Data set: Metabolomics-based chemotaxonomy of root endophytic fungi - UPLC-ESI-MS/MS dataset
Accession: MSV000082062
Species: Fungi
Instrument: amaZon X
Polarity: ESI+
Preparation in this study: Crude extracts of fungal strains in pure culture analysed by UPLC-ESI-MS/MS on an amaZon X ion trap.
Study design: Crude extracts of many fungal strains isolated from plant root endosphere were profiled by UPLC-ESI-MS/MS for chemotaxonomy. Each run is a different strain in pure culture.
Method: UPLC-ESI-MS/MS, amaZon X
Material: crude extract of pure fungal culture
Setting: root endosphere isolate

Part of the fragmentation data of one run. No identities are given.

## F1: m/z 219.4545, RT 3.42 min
{120.0654, 72} {142.9282, 44} {145.1049, 50} {159.0787, 96} {172.8738, 59} {177.2119, 32} {189.0276, 45} {190.0454, 32} {191.2296, 87} {199.0787, 100} {201.0089, 45} {208.2092, 59}

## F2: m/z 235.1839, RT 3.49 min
{109.0686, 7} {130.9705, 9} {137.0552, 10} {145.0792, 7} {159.1037, 13} {173.1107, 13} {173.8708, 7} {174.1218, 9} {174.9844, 25} {175.1422, 12} {187.0662, 10} {189.0713, 43} {190.0119, 38} {191.0889, 71} {192.0396, 17} {193.0609, 17} {197.0243, 7} {203.9017, 7} {204.9823, 32} {205.1337, 7} {205.9625, 9} {207.0342, 26} {211.0859, 9} {215.0939, 100} {216.0306, 40} {217.0241, 39} {217.2229, 15} {219.0069, 49}

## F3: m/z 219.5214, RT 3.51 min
{122.0543, 64} {131.0220, 49} {145.0631, 100} {161.8893, 54} {167.1800, 52} {175.0268, 70} {201.1158, 99}

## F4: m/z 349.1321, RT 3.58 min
{191.0942, 11} {201.0357, 17} {215.0190, 13} {236.0069, 37} {253.9597, 12} {271.2079, 15} {281.0449, 21} {282.0229, 14} {286.1459, 15} {288.1627, 16} {293.3046, 12} {303.0414, 20} {311.0099, 17} {315.1576, 32} {321.9812, 13} {323.6956, 13} {326.0519, 12} {327.0964, 16} {329.1581, 100} {330.0188, 62} {330.9509, 28} {331.2913, 35} {332.1307, 17} {335.9692, 13} {339.7406, 17} {345.8033, 11} {347.2273, 19}

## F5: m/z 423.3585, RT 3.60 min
{289.1044, 28} {319.1158, 50} {320.0511, 12} {324.0283, 11} {334.0667, 18} {363.0991, 100} {364.0654, 20} {370.9962, 13} {376.9798, 18} {378.1007, 21} {379.2311, 11} {385.8680, 10} {387.0244, 15} {387.9886, 15} {390.1295, 26} {391.2040, 11} {398.9734, 10} {403.0056, 14} {403.2381, 15} {403.9358, 31} {404.3128, 18} {405.0869, 17} {405.2952, 12} {406.0780, 24} {407.0724, 39} {413.0782, 11} {413.9862, 12} {416.2009, 16}

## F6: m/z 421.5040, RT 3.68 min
{289.0197, 6} {297.1083, 5} {301.0664, 9} {356.9908, 3} {361.0760, 100} {362.1175, 15} {363.0581, 9} {399.0371, 4} {402.1506, 7} {403.2491, 5} {404.1284, 12} {410.4631, 3} {410.6894, 3} {411.0590, 6} {411.9280, 4} {412.4729, 3} {416.9579, 3}

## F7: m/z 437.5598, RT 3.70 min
{304.1787, 39} {358.1249, 34} {358.8968, 39} {373.0261, 35} {375.0935, 47} {377.0706, 46} {383.0219, 25} {391.9115, 33} {393.1392, 28} {395.0690, 30} {399.0811, 25} {400.1272, 27} {403.2843, 25} {405.1830, 41} {406.0329, 39} {407.2059, 51} {410.3523, 33} {413.7422, 31} {414.8400, 28} {415.1204, 24} {415.8343, 39} {417.1479, 47} {417.3745, 34} {418.1130, 39} {418.4077, 62} {420.0294, 28} {421.0907, 100} {432.2718, 24}

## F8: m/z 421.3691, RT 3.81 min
{211.0417, 6} {253.0329, 5} {271.0083, 5} {288.0216, 4} {301.0617, 10} {331.0457, 7} {335.0598, 4} {347.1445, 6} {349.2010, 4} {357.0513, 4} {359.0218, 4} {361.0738, 100} {362.0631, 11} {374.1758, 5} {383.9407, 5} {385.1794, 4} {388.1152, 4} {390.1325, 7} {396.8949, 4} {400.2101, 4} {401.1732, 6} {402.0161, 11} {402.2156, 6} {402.8153, 4} {403.1674, 20} {405.7320, 5} {406.1103, 6} {407.1156, 4}

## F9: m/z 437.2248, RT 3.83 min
{225.9810, 25} {226.9777, 24} {304.1852, 46} {305.0178, 22} {332.0329, 32} {339.9384, 30} {345.1521, 22} {365.0173, 22} {379.1700, 24} {388.6639, 38} {390.0850, 36} {391.0708, 37} {392.0421, 35} {399.2163, 34} {399.8666, 25} {400.2053, 39} {401.0319, 56} {407.9712, 24} {409.2852, 31} {417.1165, 36} {418.1582, 74} {419.1405, 100} {419.8971, 42} {420.0768, 42} {421.1093, 30} {421.3040, 28} {426.6519, 33} {429.7847, 39}

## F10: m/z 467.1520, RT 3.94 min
{224.7719, 45} {245.1052, 55} {317.0281, 52} {334.1513, 56} {400.4280, 42} {403.1438, 52} {405.0084, 56} {406.9422, 56} {407.2185, 61} {409.3875, 52} {419.9976, 44} {420.9937, 76} {422.1625, 81} {423.1938, 88} {426.4208, 51} {429.9025, 100} {431.9396, 52} {433.1950, 42} {438.0236, 71} {442.2284, 46} {443.4655, 68} {444.8003, 68} {447.0747, 99} {448.0894, 88} {448.2486, 54} {449.0765, 70} {449.9908, 83} {452.0004, 44}

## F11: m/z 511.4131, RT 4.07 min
{212.9758, 19} {302.1288, 16} {345.9906, 16} {368.0620, 28} {386.2093, 21} {408.3442, 18} {419.9497, 17} {444.3347, 19} {447.8366, 17} {448.1166, 28} {449.1620, 24} {449.9847, 19} {465.0590, 25} {467.1552, 100} {474.4914, 26} {478.9907, 20} {479.2000, 18} {487.5248, 37} {491.6956, 16} {493.1071, 23} {494.0306, 41} {495.1154, 17} {496.1696, 21} {496.9519, 21} {499.5531, 26} {499.9926, 21} {502.8655, 17} {509.1786, 16}

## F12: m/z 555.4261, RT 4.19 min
{230.0688, 29} {273.1155, 16} {304.0535, 24} {317.2094, 21} {342.9914, 19} {449.2477, 20} {467.0477, 26} {467.2010, 17} {491.2622, 17} {492.1365, 24} {492.3441, 16} {493.1316, 16} {497.1874, 33} {507.3031, 29} {508.8968, 19} {511.3045, 100} {512.1888, 24} {513.3337, 30} {517.8373, 20} {518.8639, 19} {519.0890, 25} {530.9449, 30} {535.9304, 27} {537.1268, 53} {538.3694, 40} {539.8984, 20} {543.6273, 34} {551.9518, 17}

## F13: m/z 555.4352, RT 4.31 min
{291.1335, 18} {405.1360, 21} {425.1081, 18} {449.9547, 34} {467.2682, 20} {480.0526, 47} {491.2097, 100} {492.0120, 22} {495.1436, 21} {501.8971, 24} {504.9083, 26} {506.5316, 19} {507.8333, 63} {508.9297, 27} {511.2130, 21} {513.3162, 21} {517.9633, 58} {523.1158, 20} {523.4907, 17} {527.0536, 25} {527.6156, 22} {530.5739, 35} {536.0068, 23} {537.0546, 47} {537.4555, 49} {538.1700, 25} {539.1553, 37} {545.6648, 49}

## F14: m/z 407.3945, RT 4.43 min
{133.1154, 7} {166.1154, 8} {192.1597, 8} {216.9901, 5} {247.0498, 14} {273.0530, 6} {285.9594, 8} {286.9692, 6} {295.1166, 12} {305.0490, 9} {309.0256, 20} {309.9952, 7} {310.3745, 5} {314.9905, 5} {335.0878, 7} {343.1107, 7} {347.0620, 100} {348.1014, 26} {352.7719, 7} {360.7719, 6} {363.1843, 30} {368.0847, 6} {369.9905, 10} {370.9813, 10} {371.1641, 9} {388.2122, 8} {389.1620, 12} {389.9907, 10}

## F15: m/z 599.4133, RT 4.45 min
{276.0330, 46} {277.0600, 21} {445.4593, 12} {449.1560, 9} {454.0863, 22} {509.2001, 20} {510.1419, 15} {512.1232, 17} {514.1183, 100} {515.1273, 14} {519.0110, 12} {537.2063, 9} {538.0215, 13} {543.9869, 10} {547.0822, 10} {554.1072, 10} {555.1388, 25} {556.2977, 26} {557.0967, 15} {562.2507, 12} {563.0187, 11} {563.9071, 11} {565.1973, 11} {580.0607, 12} {580.3242, 16} {582.1893, 15} {583.0209, 9} {599.4200, 11}

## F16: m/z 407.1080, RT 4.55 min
{243.0738, 46} {285.0066, 33} {289.9879, 17} {305.0707, 15} {315.1009, 20} {321.8632, 22} {325.9778, 22} {334.0220, 17} {345.0768, 76} {346.0955, 17} {347.0711, 100} {353.0724, 21} {356.0044, 20} {359.0706, 40} {361.8698, 19} {363.9531, 17} {369.1328, 44} {370.0833, 24} {371.0432, 40} {387.0950, 24} {387.9460, 29} {388.2021, 63} {389.1609, 20} {390.0714, 21} {390.8074, 20} {393.0540, 17} {396.3968, 23} {398.6792, 16}

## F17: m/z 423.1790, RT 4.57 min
{259.0529, 29} {275.0958, 31} {284.0128, 34} {290.2175, 32} {292.1589, 53} {325.9213, 48} {336.0551, 27} {348.0197, 91} {351.9636, 83} {353.0396, 40} {359.0307, 33} {376.0296, 37} {377.1005, 85} {378.0416, 100} {385.1847, 29} {387.0114, 48} {394.1337, 37} {396.7501, 31} {402.9282, 40} {403.1699, 46} {404.2422, 100} {405.0822, 65} {406.1208, 75} {407.0529, 43} {409.2720, 33} {412.7126, 39} {413.4073, 29} {421.1706, 26}

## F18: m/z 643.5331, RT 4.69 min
{461.0808, 30} {523.0254, 29} {552.9790, 29} {554.1379, 41} {573.0525, 30} {579.0688, 54} {579.9869, 35} {581.0347, 32} {584.2878, 30} {585.1925, 94} {586.0999, 56} {587.1365, 42} {590.1752, 30} {599.3135, 83} {601.3160, 33} {605.9830, 78} {606.2709, 46} {607.1688, 73} {608.1090, 50} {608.9114, 38} {619.4385, 39} {623.7027, 37} {624.2493, 100} {624.8768, 47} {625.1385, 64} {626.2441, 88} {627.2704, 35} {627.9281, 39}

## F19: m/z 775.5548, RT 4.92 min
{637.9979, 22} {644.0494, 27} {684.0672, 37} {684.9072, 23} {710.1284, 33} {710.9316, 27} {712.4422, 24} {727.0511, 33} {729.9156, 28} {735.1184, 23} {736.0886, 51} {737.0773, 62} {737.4163, 22} {737.9704, 63} {738.2845, 25} {739.1324, 79} {739.9364, 34} {740.1179, 42} {747.8280, 25} {750.0068, 27} {755.1245, 61} {755.9849, 100} {756.1517, 30} {756.4292, 35} {757.1654, 70} {758.2827, 33} {764.1580, 25} {767.1143, 27}

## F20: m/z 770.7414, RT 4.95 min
{461.1724, 6} {462.9828, 5} {515.2427, 6} {616.1158, 5} {636.0290, 5} {665.3036, 7} {671.0536, 6} {707.0183, 10} {708.2189, 6} {723.4378, 10} {724.1545, 15} {730.9956, 8} {732.8870, 8} {733.1628, 15} {733.9567, 8} {734.2464, 7} {735.0540, 19} {750.1454, 6} {750.5256, 7} {750.7673, 5} {751.0099, 9} {751.2242, 8} {751.5038, 5} {752.0469, 6} {752.4765, 7} {752.9507, 7} {753.3190, 100} {754.3671, 25}

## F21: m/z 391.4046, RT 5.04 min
{231.0219, 22} {233.1156, 19} {241.8963, 20} {263.1107, 51} {271.0530, 18} {322.0109, 14} {326.1134, 100} {331.0857, 67} {339.7738, 17} {343.9697, 15} {348.0185, 20} {351.2117, 15} {355.1216, 69} {359.0404, 14} {361.2031, 28} {362.8274, 28} {363.0907, 14} {364.3344, 14} {367.1478, 28} {370.9281, 31} {372.1609, 51} {373.0329, 41} {373.3018, 29} {374.1718, 66} {375.1345, 52} {379.7675, 21} {381.0842, 18} {381.9905, 35}

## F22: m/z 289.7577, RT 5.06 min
{213.0352, 6} {219.0563, 4} {227.0951, 5} {229.0155, 3} {231.0634, 67} {232.1286, 6} {253.1046, 13} {271.0866, 100} {272.1170, 21}

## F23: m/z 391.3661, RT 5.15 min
{149.0020, 24} {194.8667, 13} {270.9908, 13} {277.0070, 12} {279.0883, 12} {302.0104, 14} {303.1349, 21} {328.9977, 14} {330.0989, 17} {331.0633, 17} {337.0146, 21} {345.0433, 18} {346.1371, 49} {347.0514, 30} {352.1337, 13} {352.7838, 18} {353.0900, 14} {354.0797, 23} {355.0953, 67} {359.9750, 12} {360.3373, 14} {362.9421, 34} {363.2827, 13} {365.8911, 18} {372.0770, 40} {372.3900, 26} {373.0770, 100} {374.0976, 27}

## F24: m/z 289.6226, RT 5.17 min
{177.0567, 4} {179.0149, 8} {202.1187, 4} {213.0614, 8} {215.0820, 4} {219.0524, 7} {227.0427, 6} {229.0743, 3} {231.0901, 68} {233.0558, 8} {242.9937, 3} {247.0544, 4} {253.0901, 16} {260.9490, 5} {262.0918, 4} {271.1000, 100} {272.0388, 8} {273.1071, 3} {279.0233, 4}

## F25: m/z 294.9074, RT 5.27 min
{149.0687, 6} {231.0844, 15} {235.0970, 20} {236.1156, 4} {237.1046, 100} {251.1193, 3} {257.0810, 7} {275.0761, 27} {276.1759, 3} {277.1234, 5}

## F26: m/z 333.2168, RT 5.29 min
{192.9903, 6} {199.0499, 4} {218.9860, 7} {225.0197, 21} {231.0388, 7} {241.0297, 5} {243.0169, 84} {244.0856, 5} {255.0621, 5} {259.0471, 7} {261.0539, 5} {265.0620, 15} {269.0611, 6} {273.0596, 14} {275.0659, 41} {276.0586, 4} {279.0692, 17} {289.0823, 4} {295.0698, 14} {296.1779, 4} {297.0508, 59} {298.0505, 7} {305.0984, 5} {313.0643, 33} {313.2957, 8} {314.1917, 7} {315.0612, 100} {316.1084, 19}

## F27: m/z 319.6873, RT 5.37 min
{133.0434, 5} {163.1160, 9} {189.1404, 10} {191.1402, 8} {207.0055, 9} {219.0038, 10} {228.0844, 6} {230.8012, 7} {230.9738, 5} {232.9338, 6} {240.1797, 5} {245.0843, 8} {249.0656, 5} {255.0240, 6} {255.2071, 5} {257.1521, 11} {258.0776, 6} {274.0987, 6} {280.9306, 5} {283.0939, 20} {284.1638, 14} {285.0754, 16} {289.9913, 6} {300.0583, 15} {301.1182, 78} {301.9987, 10} {303.1301, 100} {310.1470, 6}

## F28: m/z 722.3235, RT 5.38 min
{373.1414, 4} {380.3190, 6} {395.2685, 9} {396.2528, 15} {397.3521, 4} {412.2943, 21} {413.2929, 10} {414.3186, 53} {415.2821, 10} {545.5360, 4} {574.3348, 15} {574.7640, 3} {575.3394, 20} {576.3357, 100} {577.3174, 37} {578.1710, 4} {578.4705, 7} {639.2271, 3} {676.3972, 4} {680.5533, 3} {685.0302, 4} {685.2327, 4} {690.3381, 6} {702.4677, 4} {703.0458, 7} {704.4189, 46} {705.3868, 18} {720.3782, 84}

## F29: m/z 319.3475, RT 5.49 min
{187.1206, 4} {215.0358, 4} {217.0961, 12} {231.0573, 18} {249.0350, 5} {255.1410, 5} {257.1096, 5} {265.0992, 8} {267.0012, 7} {283.1328, 62} {284.0851, 18} {301.1314, 100} {302.1375, 8}

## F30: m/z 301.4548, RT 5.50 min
{133.1304, 5} {177.0424, 4} {187.0604, 7} {215.0313, 6} {217.0556, 13} {227.0356, 3} {241.0331, 3} {243.0989, 4} {255.1008, 9} {256.0343, 3} {257.0884, 4} {265.1060, 32} {283.0982, 100} {284.0823, 25}

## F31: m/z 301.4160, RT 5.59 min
{175.0760, 4} {187.0849, 5} {189.0212, 22} {190.0648, 4} {215.0370, 8} {217.0640, 13} {219.0110, 3} {225.0492, 3} {227.0336, 4} {231.0749, 4} {241.1253, 6} {255.1242, 9} {257.1502, 4} {259.1363, 4} {265.1044, 18} {283.0811, 100} {284.1073, 12}

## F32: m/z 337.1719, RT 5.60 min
{163.0523, 4} {165.0068, 3} {187.0878, 3} {189.0502, 5} {193.0482, 4} {203.0632, 5} {205.0094, 4} {207.0902, 7} {221.0551, 4} {231.0580, 16} {232.0678, 3} {235.0166, 4} {249.0655, 7} {251.0566, 21} {257.1761, 5} {259.1187, 4} {267.0500, 12} {273.1312, 4} {275.1415, 8} {277.0757, 3} {283.1443, 16} {299.1393, 7} {301.1132, 34} {302.1263, 4} {317.1360, 26} {318.1347, 4} {319.1068, 100} {320.0750, 6}

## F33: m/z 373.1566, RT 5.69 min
{129.0299, 10} {209.0765, 13} {242.9526, 47} {256.9764, 21} {258.0958, 8} {259.3000, 10} {270.9661, 11} {285.0095, 42} {286.2842, 8} {305.9913, 9} {308.1339, 7} {311.0616, 16} {313.0711, 48} {313.9064, 9} {315.0430, 29} {318.0612, 11} {319.1403, 7} {327.7719, 8} {329.1118, 14} {335.1540, 9} {337.0784, 23} {350.0596, 8} {353.1684, 68} {354.1230, 39} {355.1197, 100} {356.1151, 16} {359.0883, 11} {364.1664, 6}

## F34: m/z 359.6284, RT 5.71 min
{313.1356, 38} {314.1106, 8} {315.1378, 75} {316.1342, 10} {323.0909, 10} {324.1517, 3} {341.0980, 100} {342.0897, 14}

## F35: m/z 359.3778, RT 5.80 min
{271.0255, 3} {293.1597, 4} {313.0814, 23} {314.1777, 5} {315.1418, 100} {316.1504, 13} {323.1571, 10} {341.1041, 75} {342.0738, 15}

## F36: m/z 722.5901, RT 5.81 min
{197.0457, 4} {253.1471, 4} {380.3093, 8} {398.3295, 35} {399.3260, 12} {497.5287, 3} {551.5493, 3} {552.0145, 4} {560.3505, 100} {561.3035, 43} {562.3591, 10} {659.2314, 5} {685.2062, 3} {691.2549, 4} {703.2271, 3} {704.4097, 81} {705.3903, 33} {706.4985, 12}

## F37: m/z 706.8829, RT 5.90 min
{398.3246, 32} {399.3868, 4} {560.3553, 100} {561.3276, 30} {562.3688, 8}

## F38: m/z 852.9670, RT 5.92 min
{398.3400, 22} {399.3599, 4} {706.4193, 100} {707.4144, 50} {708.4337, 5} {850.5116, 4}

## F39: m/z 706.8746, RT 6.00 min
{380.3158, 5} {398.3239, 39} {399.3371, 11} {560.3592, 100} {561.3284, 38} {562.3583, 8} {704.4304, 3}

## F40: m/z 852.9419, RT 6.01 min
{398.3251, 21} {399.3598, 6} {706.4575, 100} {707.4299, 48} {708.4364, 11} {850.5102, 4}

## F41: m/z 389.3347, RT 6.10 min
{240.9379, 53} {241.0877, 42} {247.0711, 28} {269.1439, 38} {271.0427, 49} {283.0841, 29} {285.0246, 50} {294.6781, 33} {296.9904, 37} {303.1208, 88} {303.9507, 44} {309.0410, 27} {313.1476, 38} {327.1154, 26} {329.0783, 100} {329.9907, 27} {334.2095, 44} {336.0519, 77} {344.0708, 52} {351.2717, 29} {352.0645, 52} {353.0000, 64} {354.2093, 29} {370.2078, 28} {370.9565, 99} {371.2318, 66} {373.1208, 35} {381.0535, 27}

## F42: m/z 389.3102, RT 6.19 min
{241.1106, 32} {243.0322, 20} {263.0728, 18} {285.0371, 29} {299.0562, 21} {303.0569, 50} {316.8353, 16} {318.1010, 13} {321.0458, 24} {324.1758, 12} {326.0134, 18} {327.2047, 14} {329.0480, 42} {335.0288, 26} {343.1129, 13} {344.1181, 50} {345.0409, 15} {346.0363, 19} {353.0785, 39} {357.0389, 24} {360.1675, 18} {369.2859, 26} {370.0981, 33} {371.0670, 100} {372.0804, 34} {373.1519, 16} {380.0325, 20} {381.1070, 17}

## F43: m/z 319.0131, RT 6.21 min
{219.0554, 5} {231.1014, 4} {241.1161, 3} {243.0746, 5} {245.0283, 5} {255.1037, 8} {257.1118, 4} {259.1172, 6} {265.0789, 11} {277.1552, 11} {281.1060, 11} {282.1341, 3} {283.1177, 29} {284.1336, 5} {299.0807, 100} {300.1042, 21} {301.0877, 34} {302.0742, 4}

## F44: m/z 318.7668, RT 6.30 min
{161.0932, 3} {189.0983, 4} {193.0270, 3} {205.0666, 4} {215.0859, 4} {217.0883, 5} {229.0581, 5} {231.0600, 16} {241.0819, 4} {249.0051, 6} {255.1489, 7} {257.1052, 12} {258.0996, 3} {259.1385, 4} {265.1196, 12} {267.0593, 11} {271.1245, 5} {273.1092, 4} {277.1871, 4} {281.1219, 9} {283.1170, 68} {284.0916, 8} {299.1051, 69} {300.0938, 11} {301.1001, 100} {302.1254, 10}

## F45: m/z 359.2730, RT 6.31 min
{181.1423, 15} {191.0129, 7} {192.9593, 3} {243.0204, 4} {257.2095, 5} {259.0726, 6} {259.9592, 4} {265.3345, 4} {268.2721, 6} {269.0477, 85} {269.9881, 7} {271.1147, 9} {287.0931, 8} {288.9910, 3} {299.1319, 4} {305.0530, 4} {313.1110, 57} {314.1174, 19} {315.1291, 19} {323.0285, 6} {325.0862, 7} {339.0562, 36} {340.0424, 7} {341.0695, 100} {342.1028, 20} {344.7718, 12} {348.1130, 14} {357.1610, 12}

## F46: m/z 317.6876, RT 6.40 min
{231.0463, 19} {243.0589, 3} {249.0503, 7} {255.1087, 6} {257.1310, 5} {267.0471, 26} {273.1196, 5} {281.0867, 18} {283.1382, 6} {299.0692, 100} {300.0539, 23} {301.0814, 6}

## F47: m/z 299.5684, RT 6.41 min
{165.0442, 4} {187.0967, 7} {202.9737, 4} {215.0230, 9} {219.0163, 5} {227.0569, 4} {230.9942, 8} {239.0907, 7} {243.0545, 20} {253.0977, 11} {255.0952, 12} {257.0914, 7} {263.0694, 13} {266.0378, 4} {271.1004, 3} {281.0887, 100} {282.0303, 14} {283.1085, 9}

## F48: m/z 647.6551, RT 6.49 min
{472.2829, 4} {500.3343, 8} {557.3598, 24} {558.3113, 7} {559.3827, 3} {575.3133, 9} {576.3276, 3} {585.2906, 18} {586.3024, 7} {601.3901, 18} {602.4475, 6} {603.2813, 100} {604.2688, 29} {605.3096, 5} {611.2797, 10} {612.3163, 5} {619.3357, 15} {620.3845, 3} {629.2912, 86} {630.2525, 31} {631.2630, 6}

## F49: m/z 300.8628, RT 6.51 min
{187.0270, 9} {189.0405, 4} {215.0125, 10} {217.0240, 17} {227.0264, 3} {229.0465, 4} {241.0585, 5} {245.0454, 5} {255.1083, 11} {257.0604, 3} {265.0750, 12} {281.1147, 6} {283.0904, 100}

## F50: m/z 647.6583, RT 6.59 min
{443.1842, 4} {490.2584, 4} {500.2173, 6} {507.2440, 4} {534.2403, 3} {557.3257, 24} {558.3635, 8} {566.2894, 19} {567.2999, 8} {575.3263, 9} {583.3649, 5} {584.2582, 4} {585.3055, 18} {586.2595, 5} {601.3711, 13} {602.3420, 10} {603.2614, 100} {604.1770, 18} {604.3935, 6} {605.2511, 6} {611.2538, 7} {612.1129, 5} {613.1365, 9} {619.3445, 14} {620.4091, 3} {629.2772, 71} {630.2883, 28} {631.1491, 8}

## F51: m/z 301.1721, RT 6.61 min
{187.0944, 11} {205.0799, 4} {213.0410, 3} {215.0761, 4} {217.0539, 10} {229.0964, 7} {231.0523, 30} {232.0732, 6} {239.0682, 6} {241.1045, 10} {253.1225, 8} {255.0657, 8} {257.0730, 17} {263.1026, 12} {265.0822, 5} {281.0891, 100} {282.0897, 19} {283.0912, 25} {299.0733, 15}
